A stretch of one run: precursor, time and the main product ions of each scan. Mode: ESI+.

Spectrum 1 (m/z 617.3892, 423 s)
strong (>30%): 319.232 617.385
medium (5-30%): 89.063 133.088 177.116 247.212 320.235 393.978 476.004 477.999 540.019 558.030 614.377 614.876
weak (<5%): 121.068 291.238 455.997 615.382

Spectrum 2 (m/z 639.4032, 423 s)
strong (>30%): 639.399
medium (5-30%): 89.063 133.089 247.212 636.390
weak (<5%): 121.067 144.080 147.083 149.100 165.094 166.094 177.115 291.237 407.213 451.241 495.270 636.892 637.388

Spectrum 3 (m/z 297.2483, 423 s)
strong (>30%): 81.072 95.088 169.125 183.141
medium (5-30%): 67.058 83.088 93.073 107.088 109.103 121.104 123.119 135.120 149.136 155.146 169.161 170.129 251.242 279.237

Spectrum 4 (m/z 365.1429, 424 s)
strong (>30%): 365.143
medium (5-30%): 243.100
weak (<5%): 89.061 105.038 133.089 163.085

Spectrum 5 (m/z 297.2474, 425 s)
strong (>30%): 95.088 169.161 183.141
medium (5-30%): 81.072 93.072 109.103 121.103 135.119 141.130 153.129 169.125 184.144 251.241
weak (<5%): 67.057 79.056 83.088 107.087 155.146

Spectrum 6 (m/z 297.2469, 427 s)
strong (>30%): 81.072 93.072 95.087 107.088 135.119 153.130 183.140
medium (5-30%): 69.072 79.056 83.051 83.088 91.057 97.066 109.103 111.082 121.103 169.161 251.240

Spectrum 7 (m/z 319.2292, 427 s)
strong (>30%): 319.230
medium (5-30%): 105.038 106.040 149.061 150.065 151.068
weak (<5%): 153.132 251.089

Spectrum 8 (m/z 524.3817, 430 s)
strong (>30%): 184.077
medium (5-30%): 104.109 125.002 185.080 341.312 524.382
weak (<5%): 86.099 258.116 506.372

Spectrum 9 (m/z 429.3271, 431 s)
strong (>30%): 429.326
weak (<5%): 89.062 133.090 135.119 151.079 157.104 184.078 207.060 251.085 324.330 339.227 353.207 357.244 358.242 371.216 406.264 427.270 427.324

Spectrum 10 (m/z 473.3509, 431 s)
strong (>30%): 473.354
weak (<5%): 89.062 95.088 107.088 121.103 133.089 144.079 149.063 165.096 177.115 221.051 239.060 353.207 371.222 381.323 427.335 471.300 471.335

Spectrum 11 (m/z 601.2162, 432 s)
strong (>30%): 601.217
medium (5-30%): 233.083 283.269 381.102 382.105 479.176
weak (<5%): 89.062 133.088 167.146 177.114 234.085 247.247 261.114 265.256 284.270 341.312 480.181 599.370

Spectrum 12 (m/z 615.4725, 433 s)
strong (>30%): 319.230
medium (5-30%): 89.063 133.088 149.062 177.115 320.234 597.471
weak (<5%): 85.105 134.092 221.142 415.264 598.473

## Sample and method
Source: Homo sapiens
Mass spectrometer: maXis
Preparation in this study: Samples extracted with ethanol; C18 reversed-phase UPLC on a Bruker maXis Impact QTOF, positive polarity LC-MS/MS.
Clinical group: healthy late preterm infant
Material: feces
Method: C18 RP-UPLC maXis Impact positive mode
